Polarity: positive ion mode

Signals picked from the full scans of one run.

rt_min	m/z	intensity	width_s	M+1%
2.99	374.227	3.4e3	3	-
3.00	523.933	4.4e3	2	97
3.00	375.173	3.6e3	3	-
3.00	437.252	1.1e4	3	29
3.00	436.753	6.2e3	2	-
3.00	654.866	4.4e3	2	-
3.00	236.999	4.3e3	16	-
3.00	342.238	3.5e3	4	-
3.01	616.661	6.1e3	3	89
3.01	231.907	4.8e3	2	-
3.02	198.942	1.7e4	2	-
3.02	120.080	8.1e3	2	-
3.02	101.950	7.4e3	5	-
3.02	229.143	3.8e3	2	-
3.02	563.535	5.8e3	2	-
3.02	563.284	5.7e3	2	79
3.02	541.289	4.0e3	2	53
3.02	556.325	3.8e3	3	60
3.02	501.594	3.7e3	2	80
3.03	522.904	5.5e3	3	89
3.03	218.977	3.5e3	3	-
3.03	535.553	1.4e4	3	92
3.03	652.027	7.8e3	2	93
3.03	608.384	6.1e3	2	23
3.03	472.769	5.0e3	3	61
3.03	126.989	3.5e3	5	-
3.04	553.951	9.1e3	2	80
3.04	547.776	3.5e3	2	-
3.04	274.137	1.3e4	3	32
3.05	527.761	8.1e3	2	-
3.05	272.936	6.3e3	2	-
3.05	646.844	1.1e4	2	73
3.05	257.979	3.7e3	4	-
3.06	779.894	7.7e3	2	84
3.06	532.916	6.6e3	2	87
3.06	399.939	6.1e3	2	-
3.06	457.009	4.5e3	2	62
3.06	457.262	4.4e3	3	-
3.06	772.921	4.4e3	2	76
3.06	861.383	4.3e3	2	56
3.07	689.113	6.1e3	2	-
3.07	689.312	5.5e3	2	-
3.07	502.772	4.9e3	3	-
3.07	725.380	4.8e3	4	27
3.07	689.508	4.4e3	2	-
3.07	540.038	4.0e3	2	-
3.07	408.211	3.9e3	2	-
3.07	689.708	3.5e3	2	-
3.08	484.248	7.7e3	2	55
3.08	721.343	6.4e3	2	81
3.08	505.769	6.3e3	2	-
3.08	818.436	4.6e3	2	35
3.08	493.883	3.9e3	2	83
3.08	558.610	3.8e3	2	54
3.08	147.035	3.5e3	63	-
3.08	481.234	2.2e4	2	84
3.08	491.732	7.3e3	2	26
3.08	536.248	4.5e3	2	61
3.08	662.805	3.8e3	2	-
3.09	491.259	1.2e4	3	95
3.09	736.876	8.4e3	2	64
3.09	491.940	7.2e3	2	82
3.09	569.638	7.0e3	2	87
3.09	834.977	6.9e3	2	88
3.09	736.382	4.5e3	3	-
3.09	504.237	4.2e3	2	55
3.09	725.048	3.9e3	3	44
3.09	627.323	3.5e3	3	83
3.09	427.732	7.3e3	2	-
3.09	675.101	6.6e3	2	-
3.10	674.904	6.6e3	2	-
3.10	843.623	5.1e3	2	65
3.10	843.373	4.3e3	2	91
3.10	674.700	4.0e3	2	-
3.10	675.505	3.9e3	2	-
3.10	539.298	1.1e4	2	94
3.10	459.749	5.8e3	2	-
3.10	443.008	5.0e3	3	-
3.11	590.818	9.6e3	2	53
3.11	442.757	4.8e3	2	81
3.11	509.860	4.2e3	2	75
3.11	497.211	2.0e4	2	73
3.11	484.562	4.8e3	2	70
3.11	745.316	4.2e3	2	81
3.11	373.160	3.4e3	2	-
3.12	451.221	1.3e4	3	22
3.12	243.206	1.2e4	2	-
3.12	552.306	5.9e3	2	55
3.12	535.809	4.0e3	3	-
3.12	491.887	3.9e3	2	-
3.12	326.826	1.6e4	2	58
3.12	489.732	1.3e4	2	57
3.12	633.321	9.0e3	2	62
3.12	506.266	8.0e3	2	63
3.12	506.517	7.9e3	2	-
3.12	940.514	7.6e3	2	56
3.12	435.198	5.1e3	2	-
3.12	481.749	4.0e3	2	62
3.12	536.054	3.8e3	2	-
3.12	585.842	3.6e3	3	72
3.12	675.018	3.5e3	2	91
3.13	422.550	1.4e4	2	67
3.13	680.359	7.4e3	2	45
3.13	513.812	3.4e3	3	60
3.13	655.886	8.6e3	2	85
3.13	936.128	3.8e3	3	-
3.14	273.166	1.1e4	4	12
3.14	257.979	3.8e3	4	-
3.14	935.989	3.7e3	3	-
3.14	789.229	3.5e3	2	-
3.14	936.274	3.4e3	3	-
3.14	713.691	4.8e3	3	145
3.15	713.680	5.7e3	3	122
3.15	217.107	6.5e3	3	-
3.15	791.860	4.9e3	3	70
3.15	298.045	3.5e3	5	-
3.15	173.082	3.4e3	3	-
3.16	239.088	2.2e4	3	10
3.16	229.139	1.1e4	6	-
3.16	572.833	9.6e3	2	64
3.16	260.185	5.8e3	2	-
3.16	358.713	1.2e4	2	34
3.16	716.424	4.0e3	2	-
3.16	394.871	3.4e3	2	98
3.17	204.106	4.8e3	3	-
3.17	218.974	3.4e3	8	-
3.18	241.105	1.9e4	2	-
3.18	239.966	6.5e3	23	-
3.18	569.273	6.1e3	2	97
3.19	477.306	7.0e3	2	51
3.19	464.284	4.9e3	2	43
3.19	273.955	4.2e3	15	-
3.19	521.805	1.1e4	2	63
3.19	188.069	4.4e3	4	-
3.19	257.975	3.9e3	8	-
3.19	495.682	3.7e3	2	37
3.20	574.312	7.9e3	2	35
3.20	765.403	5.2e3	2	-
3.20	236.999	3.8e3	3	-
3.20	185.115	3.6e3	5	-
3.20	574.058	6.7e3	3	78
3.20	126.989	3.5e3	13	-
3.20	765.749	3.5e3	3	-
3.21	458.207	9.1e3	2	43
3.21	430.243	1.4e4	2	20
3.21	503.783	6.8e3	2	-
3.21	503.535	6.1e3	2	62
3.22	271.114	3.7e3	2	-
3.22	581.642	3.9e3	2	-
3.23	618.684	6.2e3	2	81
3.23	560.970	8.1e3	2	95
3.24	791.422	3.9e3	3	-
3.24	450.681	3.8e3	2	-
3.24	633.539	3.5e3	2	-
3.25	645.593	1.0e4	2	-
3.25	645.342	8.2e3	3	96
3.25	272.933	7.7e3	38	-
3.25	545.555	7.2e3	2	-
3.25	545.302	7.0e3	2	60
3.25	626.839	4.8e3	2	-
3.25	655.081	4.3e3	3	-
3.25	236.999	4.2e3	8	-
3.25	860.118	4.0e3	2	140
3.25	339.047	8.8e3	3	19
3.25	956.998	7.7e3	3	-
3.25	957.283	7.6e3	3	-
3.25	450.040	7.3e3	2	-
3.25	957.140	7.2e3	3	-
3.25	633.341	7.1e3	3	63
3.25	957.425	6.1e3	2	-
3.25	956.854	5.2e3	3	42
3.25	472.019	4.2e3	2	-
3.25	726.734	4.2e3	2	135
3.25	957.568	3.8e3	3	-
3.25	956.714	3.4e3	3	74
3.26	427.884	6.7e3	2	75
3.26	641.321	5.8e3	2	57
3.26	90.526	3.8e3	104	-
3.26	259.203	1.7e4	2	14
3.26	633.333	6.9e3	3	64
3.26	257.979	3.7e3	5	-
3.27	622.343	1.3e4	3	74
3.27	279.092	7.6e3	27	-
3.27	666.348	7.0e3	3	72
3.27	169.046	3.4e3	42	-
3.28	553.780	9.5e3	3	40
3.28	553.530	7.6e3	3	83
3.28	149.045	4.2e3	2	-
3.28	644.360	3.9e3	2	-
3.28	737.700	3.4e3	3	134
3.29	631.339	9.8e3	3	-
3.29	203.063	7.8e3	4	-
3.29	631.087	7.0e3	2	102
3.29	177.951	4.0e3	5	-
3.29	516.303	3.9e3	3	-
3.29	641.807	3.8e3	2	-
3.29	631.844	3.7e3	2	-
3.30	677.330	3.8e3	3	51
3.30	299.108	2.3e4	2	13
3.30	471.942	4.9e3	2	98
